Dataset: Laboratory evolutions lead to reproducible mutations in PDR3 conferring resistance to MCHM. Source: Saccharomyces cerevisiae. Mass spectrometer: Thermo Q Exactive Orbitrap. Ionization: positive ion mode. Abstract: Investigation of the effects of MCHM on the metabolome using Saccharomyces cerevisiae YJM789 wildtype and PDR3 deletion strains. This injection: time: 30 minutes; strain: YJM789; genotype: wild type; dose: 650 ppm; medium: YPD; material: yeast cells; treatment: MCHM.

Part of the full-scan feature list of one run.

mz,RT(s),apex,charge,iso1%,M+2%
117.935,232,1.3e5,-,-,-
238.000,232,1.1e5,-,-,-
120.025,232,1.1e5,-,-,-
205.017,232,1.0e5,-,-,-
197.021,232,9.0e4,-,-,-
114.517,232,8.4e4,-,-,-
111.044,232,8.3e4,-,-,-
218.994,233,5.4e5,-,-,-
260.996,233,1.7e5,-,-,-
209.946,233,1.6e5,-,-,-
253.963,233,1.5e5,-,-,-
122.543,233,1.2e5,-,-,-
122.082,233,1.2e5,-,-,-
209.999,233,1.2e5,-,-,-
99.081,233,9.5e4,-,-,-
136.076,233,7.8e4,-,-,-
177.986,233,7.1e4,-,-,-
168.994,233,6.9e4,-,-,-
233.175,234,1.4e6,-,-,-
62.038,234,5.2e5,-,-,-
115.522,234,1.2e5,-,-,-
83.068,234,1.1e5,-,-,-
181.052,234,1.1e5,-,-,-
115.087,234,1.0e5,-,-,-
179.126,234,1.0e5,-,-,-
234.132,234,9.9e4,-,-,-
253.953,234,9.2e4,-,-,-
69.046,234,8.9e4,-,-,-
199.976,234,7.6e4,-,-,-
180.022,234,7.3e4,-,-,-
194.118,235,5.6e5,-,-,-
193.504,235,1.1e5,-,-,-
104.071,235,8.8e4,-,-,-
90.977,235,8.1e4,-,-,-
172.153,235,7.8e4,-,-,-
246.659,235,7.6e4,-,-,-
354.717,236,3.6e5,2,41,-
110.017,236,2.3e5,-,-,-
90.092,236,2.1e5,-,-,-
342.190,236,1.7e5,-,-,-
196.155,236,1.1e5,-,-,-
112.520,236,9.4e4,-,-,-
96.045,236,9.2e4,-,-,-
403.233,236,8.4e4,-,-,-
142.939,236,7.0e4,-,-,-
282.911,237,6.8e4,-,-,-
185.118,237,5.7e4,-,-,-
547.400,237,9.8e5,1,34,7
138.092,237,7.3e4,-,-,-
120.056,237,7.1e4,-,-,-
140.011,238,1.2e6,-,-,-
83.072,238,3.9e5,-,-,-
103.070,238,2.3e5,-,-,-
160.079,238,7.4e4,-,-,-
295.152,238,6.9e4,-,-,-
125.071,238,6.3e4,-,-,-
127.051,238,5.7e4,-,-,-
101.072,239,1.6e6,-,-,-
162.076,239,9.5e4,-,-,-
171.077,239,9.0e4,-,-,-
120.081,239,7.7e4,-,-,-
681.483,239,6.5e4,-,-,-
85.085,239,5.5e4,-,-,-
84.058,240,1.4e6,1,6,-
97.077,240,3.0e5,-,-,-
147.077,240,9.9e4,-,-,-
183.966,240,6.4e4,-,-,-
223.118,240,6.2e4,-,-,-
111.024,240,5.3e4,-,-,-
290.196,240,5.0e4,-,-,-
565.566,241,6.2e4,-,-,-
155.118,241,5.1e4,-,-,-
537.536,241,5.8e4,-,-,-
83.064,242,1.2e6,-,-,-
83.058,242,1.1e6,-,-,-
83.050,242,3.8e5,-,-,-
83.083,242,1.5e5,-,-,-
140.046,242,5.7e4,-,-,-
369.226,242,5.3e4,-,-,-
239.128,242,4.8e4,-,-,-
101.072,243,2.2e6,-,-,-
83.072,243,4.0e5,-,-,-
269.211,243,6.7e4,-,-,-
241.144,243,6.2e4,-,-,-
145.097,243,5.2e4,-,-,-
213.113,243,5.1e4,-,-,-
158.082,243,4.4e4,-,-,-
191.164,244,7.3e4,-,-,-
271.227,244,6.7e4,-,-,-
127.076,244,5.4e4,-,-,-
300.290,244,5.1e4,-,-,-
138.055,244,4.4e4,-,-,-
310.223,245,3.9e4,-,-,-
61.039,245,2.6e5,-,-,-
142.123,245,4.7e4,-,-,-
252.189,245,3.9e4,-,-,-
305.137,246,7.2e4,-,-,-
369.352,247,2.4e5,1,34,-
245.137,247,7.2e4,-,-,-
195.138,247,6.5e4,-,-,-
